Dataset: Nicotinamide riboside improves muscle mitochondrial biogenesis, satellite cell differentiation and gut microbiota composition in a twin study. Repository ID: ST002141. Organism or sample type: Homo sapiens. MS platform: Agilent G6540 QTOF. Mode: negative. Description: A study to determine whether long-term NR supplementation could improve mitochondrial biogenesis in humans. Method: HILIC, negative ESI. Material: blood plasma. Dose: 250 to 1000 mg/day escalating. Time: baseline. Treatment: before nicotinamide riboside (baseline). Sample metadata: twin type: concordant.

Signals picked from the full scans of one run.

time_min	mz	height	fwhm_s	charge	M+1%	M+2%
4.20	767.005	8.3e2	25	-	-	-
4.21	340.995	1.1e3	5	-	-	-
4.21	673.002	1.1e3	18	-	-	-
4.21	622.999	1.1e3	26	-	-	-
4.21	316.994	1.0e3	13	-	-	-
4.21	607.001	9.8e2	12	-	-	-
4.21	468.996	9.5e2	7	-	-	-
4.21	284.998	9.3e2	7	-	-	-
4.21	627.001	9.2e2	40	-	-	-
4.21	711.006	8.9e2	10	-	-	-
4.21	658.992	8.8e2	6	-	-	-
4.21	406.998	8.8e2	5	-	-	-
4.21	705.002	8.0e2	18	-	-	-
4.22	506.994	1.3e3	29	-	-	-
4.22	452.993	1.2e3	13	-	-	-
4.22	563.003	1.1e3	14	-	-	-
4.22	446.996	1.1e3	7	-	-	-
4.22	424.997	1.0e3	6	-	-	-
4.22	520.993	9.9e2	17	-	-	-
4.22	431.000	9.8e2	5	-	-	-
4.22	320.994	9.7e2	15	-	-	-
4.22	571.002	9.4e2	17	-	-	-
4.22	663.003	9.3e2	18	-	-	-
4.22	342.989	9.2e2	13	-	-	-
4.22	460.993	8.6e2	8	-	-	-
4.22	312.990	8.6e2	11	-	-	-
4.23	531.001	1.1e3	9	-	-	-
4.23	525.002	1.1e3	14	-	-	-
4.23	364.990	1.1e3	7	-	-	-
4.23	500.996	1.1e3	23	-	-	-
4.23	470.996	1.0e3	13	-	-	-
4.23	795.006	9.7e2	29	-	-	-
4.23	681.003	9.7e2	23	-	-	-
4.23	578.999	9.5e2	5	-	-	-
4.23	661.002	9.4e2	23	-	-	-
4.23	582.999	9.2e2	23	-	-	-
4.23	671.001	9.0e2	13	-	-	-
4.23	634.999	8.9e2	20	-	-	-
4.23	388.993	8.8e2	8	-	-	-
4.23	844.997	8.4e2	21	-	-	-
4.24	434.995	1.2e3	32	-	-	-
4.24	518.998	1.1e3	26	-	-	-
4.24	396.997	1.0e3	7	-	-	-
4.24	771.005	8.8e2	10	-	-	-
4.24	633.003	8.2e2	10	-	-	-
4.24	228.994	8.1e2	7	-	-	-
4.24	562.993	8.0e2	6	-	-	-
4.25	366.997	1.1e3	19	-	-	-
4.25	346.996	1.1e3	16	-	-	-
4.25	742.998	1.0e3	8	-	-	-
4.25	399.000	1.0e3	10	-	-	-
4.25	288.991	8.8e2	5	-	-	-
4.25	696.993	8.7e2	9	-	-	-
4.26	419.000	9.8e2	5	-	-	-
4.26	830.993	9.3e2	10	-	-	-
4.26	554.998	9.2e2	21	-	-	-
4.27	502.995	9.9e2	20	-	-	-
4.27	592.999	9.3e2	51	-	-	-
4.27	410.991	8.9e2	9	-	-	-
4.27	338.991	8.5e2	4	-	-	-
4.27	474.990	8.3e2	4	-	-	-
4.27	553.002	8.1e2	9	-	-	-
4.28	584.999	1.2e3	68	-	-	-
4.28	318.988	1.1e3	4	-	-	-
4.28	599.003	9.9e2	13	-	-	-
4.28	606.996	9.1e2	9	-	-	-
4.28	716.996	9.0e2	5	-	-	-
4.29	436.999	1.1e3	2	-	-	-
4.29	755.000	8.6e2	12	-	-	-
4.29	683.000	8.3e2	19	-	-	-
4.29	621.000	8.1e2	20	-	-	-
4.29	478.995	8.1e2	10	-	-	-
4.30	719.004	1.1e3	32	-	-	-
4.30	526.995	9.2e2	11	-	-	-
4.30	605.006	9.2e2	3	-	-	-
4.31	566.997	1.2e3	19	-	-	-
4.31	494.986	1.1e3	6	-	-	-
4.31	729.002	9.1e2	28	-	-	-
4.31	558.998	8.9e2	15	-	-	-
4.31	551.001	8.4e2	7	-	-	-
4.32	444.990	1.2e3	20	-	-	-
4.32	522.997	1.1e3	30	-	-	-
4.32	398.993	1.0e3	6	-	-	-
4.32	394.992	9.8e2	7	-	-	-
4.32	226.995	9.8e2	3	-	-	-
4.32	602.997	9.6e2	28	-	-	-
4.33	550.989	9.7e2	6	-	-	-
4.33	372.999	9.5e2	6	-	-	-
4.33	717.008	9.2e2	6	-	-	-
4.33	420.991	8.1e2	2	-	-	-
4.34	468.993	1.1e3	20	-	-	-
4.34	382.997	1.1e3	28	-	-	-
4.34	259.002	1.0e3	10	-	-	-
4.34	528.993	1.0e3	8	-	-	-
4.34	560.990	9.0e2	9	-	-	-
4.35	562.994	1.1e3	10	-	-	-
4.35	482.997	1.0e3	28	-	-	-
4.35	837.004	1.0e3	37	-	-	-
4.35	304.989	9.8e2	10	-	-	-
4.35	595.006	9.4e2	6	-	-	-
4.35	447.001	9.4e2	5	-	-	-
4.36	540.997	1.0e3	23	-	-	-
4.36	292.988	1.0e3	17	-	-	-
4.36	422.995	1.0e3	6	-	-	-
4.36	488.999	9.6e2	7	-	-	-
4.37	530.994	1.0e3	10	-	-	-
4.37	332.996	8.6e2	18	-	-	-
4.38	338.996	1.2e3	7	-	-	-
4.38	549.004	1.0e3	15	-	-	-
4.38	688.999	9.1e2	31	-	-	-
4.38	176.998	8.3e2	23	-	-	-
4.38	657.004	8.1e2	4	-	-	-
4.38	757.008	8.0e2	23	-	-	-
4.39	498.998	1.1e3	15	-	-	-
4.39	492.993	8.7e2	9	-	-	-
4.39	853.006	8.7e2	45	-	-	-
4.40	679.001	1.2e3	13	-	-	-
4.40	477.002	1.1e3	7	-	-	-
4.40	703.002	1.1e3	10	-	-	-
4.40	318.995	1.0e3	5	-	-	-
4.40	542.995	1.0e3	10	-	-	-
4.40	392.988	9.9e2	9	-	-	-
4.40	524.994	9.8e2	21	-	-	-
4.40	310.994	9.4e2	14	-	-	-
4.40	713.004	8.5e2	12	-	-	-
4.40	741.002	8.1e2	10	-	-	-
4.41	643.000	1.1e3	9	-	-	-
4.41	412.995	9.3e2	10	-	-	-
4.41	505.003	9.3e2	10	-	-	-
4.41	563.001	9.2e2	7	-	-	-
4.41	348.998	9.0e2	7	-	-	-
4.41	675.011	8.9e2	8	-	-	-
4.41	252.994	8.7e2	3	-	-	-
4.41	600.990	8.6e2	5	-	-	-
4.41	901.009	8.4e2	11	-	-	-
4.41	547.003	8.3e2	3	-	-	-
4.42	374.992	1.2e3	16	-	-	-
4.42	436.992	1.0e3	9	-	-	-
4.42	640.997	1.0e3	12	-	-	-
4.42	180.990	9.7e2	17	-	-	-
4.42	655.001	9.7e2	16	-	-	-
4.42	508.997	9.2e2	12	-	-	-
4.42	773.006	9.0e2	10	-	-	-
4.42	777.013	8.8e2	6	-	-	-
4.42	731.000	8.7e2	18	-	-	-
4.42	751.014	8.6e2	3	-	-	-
4.42	608.999	8.5e2	12	-	-	-
4.42	803.012	8.5e2	6	-	-	-
4.42	644.988	8.0e2	9	-	-	-
4.42	242.988	8.0e2	13	-	-	-
4.43	450.997	1.2e3	9	-	-	-
4.43	324.993	1.1e3	13	-	-	-
4.43	638.995	1.0e3	19	-	-	-
4.43	576.998	9.8e2	15	-	-	-
4.43	352.989	9.3e2	6	-	-	-
4.43	478.993	9.0e2	10	-	-	-
4.43	402.992	8.9e2	3	-	-	-
4.43	250.994	8.9e2	26	-	-	-
4.43	701.007	8.8e2	6	-	-	-
4.43	801.003	8.4e2	13	-	-	-
4.43	761.005	8.3e2	13	-	-	-
4.43	617.002	8.2e2	9	-	-	-
4.43	291.007	8.2e2	6	-	-	-
4.43	885.003	8.0e2	28	-	-	-
4.44	274.995	1.2e3	15	-	-	-
4.44	418.994	1.1e3	9	-	-	-
4.44	533.000	1.1e3	10	-	-	-
4.44	604.996	1.0e3	12	-	-	-
4.44	548.995	9.9e2	6	-	-	-
4.44	185.994	9.6e2	5	-	-	-
4.44	544.995	9.5e2	10	-	-	-
4.44	354.988	9.0e2	5	-	-	-
4.44	581.000	8.4e2	6	-	-	-
4.45	268.988	1.2e3	17	-	-	-
4.45	318.989	1.2e3	8	-	-	-
4.45	354.995	1.1e3	16	-	-	-
4.45	432.997	1.1e3	10	-	-	-
4.45	416.994	1.0e3	6	-	-	-
4.45	607.004	9.9e2	12	-	-	-
4.45	701.002	9.7e2	70	-	-	-
4.45	486.996	9.5e2	29	-	-	-
4.45	586.999	9.3e2	10	-	-	-
4.45	446.997	9.2e2	12	-	-	-
4.45	598.995	9.0e2	14	-	-	-
4.45	695.003	8.7e2	11	-	-	-
4.45	632.991	8.5e2	4	-	-	-
4.45	692.999	8.2e2	13	-	-	-
4.45	1033.993	8.1e2	23	-	-	-
4.46	406.994	1.2e3	10	-	-	-
4.46	518.997	1.1e3	13	-	-	-
4.46	452.997	1.1e3	17	-	-	-
4.46	546.996	1.1e3	9	-	-	-
4.46	618.999	9.9e2	15	-	-	-
4.46	300.991	9.9e2	8	-	-	-
4.46	611.004	9.4e2	18	-	-	-
4.46	728.999	9.1e2	12	-	-	-
4.46	727.002	8.5e2	20	-	-	-
4.46	837.005	8.5e2	10	-	-	-
4.46	656.998	8.2e2	9	-	-	-
4.46	506.997	8.1e2	15	-	-	-
4.46	663.007	8.1e2	13	-	-	-
4.47	284.998	1.0e3	13	-	-	-
4.47	396.992	1.0e3	17	-	-	-
4.47	779.006	1.0e3	10	-	-	-
4.47	430.999	9.6e2	6	-	-	-
4.47	420.999	9.5e2	11	-	-	-
4.47	526.996	9.5e2	7	-	-	-
4.47	484.999	9.3e2	6	-	-	-
4.47	398.995	9.1e2	7	-	-	-
4.47	640.996	8.9e2	7	-	-	-
4.47	671.005	8.7e2	9	-	-	-
4.47	306.995	8.3e2	15	-	-	-
4.47	751.000	8.3e2	6	-	-	-
4.47	360.995	8.2e2	5	-	-	-
4.47	196.023	8.1e2	5	-	-	-
4.48	314.993	1.2e3	15	-	-	-
4.48	426.989	1.1e3	8	-	-	-
4.48	630.998	9.1e2	12	-	-	-
4.48	759.004	8.6e2	35	-	-	-
4.48	791.000	8.1e2	16	-	-	-
4.49	454.994	1.1e3	3	-	-	-
4.49	228.991	9.5e2	10	-	-	-
4.49	340.999	9.4e2	9	-	-	-
4.49	392.995	9.3e2	7	-	-	-
4.49	529.003	8.6e2	7	-	-	-
4.49	386.995	8.5e2	5	-	-	-
4.49	290.989	8.4e2	6	-	-	-
4.49	442.990	8.1e2	8	-	-	-
4.50	230.988	1.1e3	30	-	-	-
4.50	470.995	1.0e3	6	-	-	-
4.50	484.994	9.7e2	9	-	-	-
4.50	322.996	9.4e2	13	-	-	-
4.51	302.990	1.2e3	55	-	-	-
4.51	394.989	1.2e3	9	-	-	-
4.51	236.981	8.4e2	10	-	-	-
4.51	560.992	8.2e2	7	-	-	-
4.51	819.014	8.0e2	7	-	-	-
4.52	350.993	1.2e3	5	-	-	-
4.52	426.985	1.0e3	5	-	-	-
4.52	531.002	9.6e2	15	-	-	-
4.52	417.000	9.2e2	8	-	-	-
4.52	338.994	8.8e2	7	-	-	-
4.52	134.865	8.8e2	15	-	-	-
4.52	474.995	8.6e2	7	-	-	-
4.52	857.005	8.3e2	5	-	-	-
4.52	813.003	8.2e2	16	-	-	-
4.53	286.991	1.1e3	7	-	-	-
4.53	597.003	1.0e3	8	-	-	-
4.53	304.989	9.3e2	9	-	-	-
4.53	422.997	9.2e2	6	-	-	-
4.53	494.991	9.1e2	10	-	-	-
4.53	372.996	9.1e2	5	-	-	-
4.54	462.992	9.5e2	7	-	-	-
4.54	747.006	8.4e2	2	-	-	-
4.54	510.996	8.3e2	15	-	-	-
4.54	488.998	8.1e2	3	-	-	-
4.55	439.002	1.1e3	5	-	-	-
4.55	368.993	9.7e2	4	-	-	-
4.63	1472.732	1.0e3	6	1	27	-
4.65	962.824	8.1e2	9	-	-	-
4.66	1336.757	1.2e3	9	-	-	-
4.66	1166.792	1.0e3	10	-	-	-
4.66	1404.749	9.6e2	9	-	-	-
4.68	826.855	1.1e3	7	-	-	-
4.68	1098.803	9.8e2	6	2	78	-
4.68	1234.780	9.3e2	9	-	-	-
4.69	1268.772	1.1e3	10	-	-	-
4.71	894.842	1.3e3	9	-	-	-
4.71	758.865	9.8e2	8	-	-	-
4.71	432.995	8.0e2	10	-	-	-
4.72	438.997	8.7e2	3	-	-	-
4.73	344.982	1.1e3	6	-	-	-
4.74	332.998	9.1e2	5	-	-	-
4.74	296.999	8.3e2	13	-	-	-
4.74	242.988	8.1e2	7	-	-	-
4.77	448.996	9.9e2	12	-	-	-
4.77	382.995	9.5e2	2	-	-	-
4.77	324.991	8.4e2	13	-	-	-
4.77	362.991	8.0e2	4	-	-	-
4.78	582.999	1.0e3	18	-	-	-
4.78	597.002	8.6e2	16	-	-	-
4.79	737.003	8.9e2	15	-	-	-
4.80	276.994	1.1e3	18	-	-	-
4.80	523.001	1.1e3	9	-	-	-
4.80	456.994	9.9e2	6	-	-	-
4.81	722.998	9.0e2	26	-	-	-
4.82	376.994	1.1e3	7	-	-	-
4.82	510.881	9.1e2	11	-	-	-
4.82	186.104	8.6e2	39	-	-	-
4.82	467.000	8.1e2	10	-	-	-
4.83	230.986	9.4e2	10	-	-	-
4.83	517.002	8.4e2	9	-	-	-
4.83	341.001	8.1e2	10	-	-	-
4.84	458.991	9.0e2	13	-	-	-
4.85	586.998	1.1e3	12	-	-	-
4.85	450.997	8.5e2	12	-	-	-
4.87	661.008	9.1e2	9	-	-	-
4.87	456.990	8.4e2	8	-	-	-
4.88	442.895	1.0e3	7	-	-	-
4.88	370.997	8.8e2	13	-	-	-
4.89	344.985	1.2e3	14	-	-	-
4.90	374.990	1.2e3	11	-	-	-
4.91	793.008	8.1e2	8	-	-	-
4.92	346.997	1.0e3	14	-	-	-
4.92	546.996	8.8e2	22	-	-	-
4.92	472.998	8.3e2	18	-	-	-
4.94	235.008	1.3e3	4	-	-	-
4.94	514.996	9.6e2	16	-	-	-
4.94	256.987	9.2e2	26	-	-	-
4.94	490.997	8.7e2	10	-	-	-
4.95	302.996	1.1e3	4	-	-	-
4.95	338.992	8.5e2	8	-	-	-
4.95	601.001	8.3e2	9	-	-	-
4.96	368.988	1.1e3	5	-	-	-
4.96	379.000	8.4e2	6	-	-	-
4.96	506.990	8.3e2	13	-	-	-
4.97	242.989	1.1e3	12	-	-	-
4.97	552.998	1.1e3	13	-	-	-
4.97	396.990	9.5e2	19	-	-	-
4.98	318.987	1.1e3	16	-	-	-
4.99	376.994	9.9e2	4	-	-	-
4.99	497.003	9.3e2	13	-	-	-
4.99	567.002	8.4e2	24	-	-	-
5.00	406.994	9.7e2	37	-	-	-
5.00	350.993	9.5e2	14	-	-	-
5.00	370.993	9.2e2	14	-	-	-
5.00	500.998	8.7e2	26	-	-	-
5.00	534.999	8.4e2	7	-	-	-
5.00	487.000	8.4e2	12	-	-	-
5.00	622.995	8.3e2	17	-	-	-
5.00	630.992	8.1e2	10	-	-	-
5.01	458.994	1.1e3	11	-	-	-
5.01	341.000	1.1e3	6	-	-	-
5.01	316.988	1.0e3	4	-	-	-
5.01	597.002	1.0e3	15	-	-	-
5.01	280.982	8.9e2	9	-	-	-
5.01	455.000	8.8e2	22	-	-	-
5.01	562.998	8.8e2	32	-	-	-
5.01	384.991	8.5e2	8	-	-	-
5.01	436.992	8.5e2	9	-	-	-
5.01	599.001	8.5e2	12	-	-	-
5.01	154.973	8.3e2	16	-	-	-
5.01	544.992	8.0e2	29	-	-	-
5.02	430.994	1.2e3	11	-	-	-
5.02	440.996	1.1e3	24	-	-	-
5.02	354.992	1.1e3	11	-	-	-
5.02	394.983	1.0e3	18	-	-	-
5.02	522.995	9.9e2	15	-	-	-
5.02	372.996	9.0e2	12	-	-	-
5.02	374.993	8.9e2	2	-	-	-
5.02	737.004	8.6e2	10	-	-	-
5.02	794.991	8.6e2	8	-	-	-
5.02	635.003	8.5e2	10	-	-	-
5.02	602.995	8.5e2	17	-	-	-
5.02	420.994	8.4e2	6	-	-	-
5.02	312.992	8.1e2	7	-	-	-
5.02	649.003	8.1e2	19	-	-	-
5.03	452.998	1.1e3	12	-	-	-
5.03	512.996	1.0e3	6	-	-	-
5.03	600.995	1.0e3	15	-	-	-
5.03	456.994	1.0e3	8	-	-	-
5.03	611.007	9.7e2	6	-	-	-
5.03	410.998	9.4e2	7	-	-	-
5.03	338.997	9.3e2	6	-	-	-
5.03	462.994	9.1e2	15	-	-	-
5.03	342.990	9.1e2	17	-	-	-
5.03	565.001	8.9e2	21	-	-	-
5.03	226.996	8.6e2	23	-	-	-
5.03	537.001	8.4e2	29	-	-	-
5.03	448.993	8.2e2	9	-	-	-
5.03	632.999	8.1e2	15	-	-	-
5.04	488.997	9.0e2	31	-	-	-
5.04	405.000	9.0e2	23	-	-	-
5.04	596.995	8.8e2	10	-	-	-
5.05	306.919	9.1e2	9	-	-	-
5.05	623.002	8.4e2	9	-	-	-
5.05	446.996	8.2e2	26	-	-	-
5.05	645.000	8.1e2	10	-	-	-
5.06	710.998	9.3e2	9	-	-	-
5.06	228.992	8.3e2	15	-	-	-
5.07	482.989	8.6e2	4	-	-	-
5.08	699.003	9.3e2	15	-	-	-
5.08	470.993	8.6e2	7	-	-	-
5.08	811.007	8.3e2	5	-	-	-
5.09	132.868	1.0e3	7	-	-	-
5.09	402.998	1.0e3	16	-	-	-
5.12	468.992	9.6e2	29	-	-	-
5.13	460.997	9.9e2	10	-	-	-
5.13	490.992	8.3e2	6	-	-	-
5.14	324.992	1.0e3	17	-	-	-
5.14	484.999	8.6e2	11	-	-	-
5.14	717.004	8.0e2	8	-	-	-
5.15	374.991	1.2e3	82	-	-	-
5.15	434.996	1.0e3	22	-	-	-
5.16	532.996	9.9e2	10	-	-	-
5.16	506.997	9.8e2	33	-	-	-
5.16	550.997	9.3e2	32	-	-	-
5.16	476.987	8.1e2	4	-	-	-
5.16	242.989	8.1e2	15	-	-	-
5.17	683.012	1.0e3	6	-	-	-
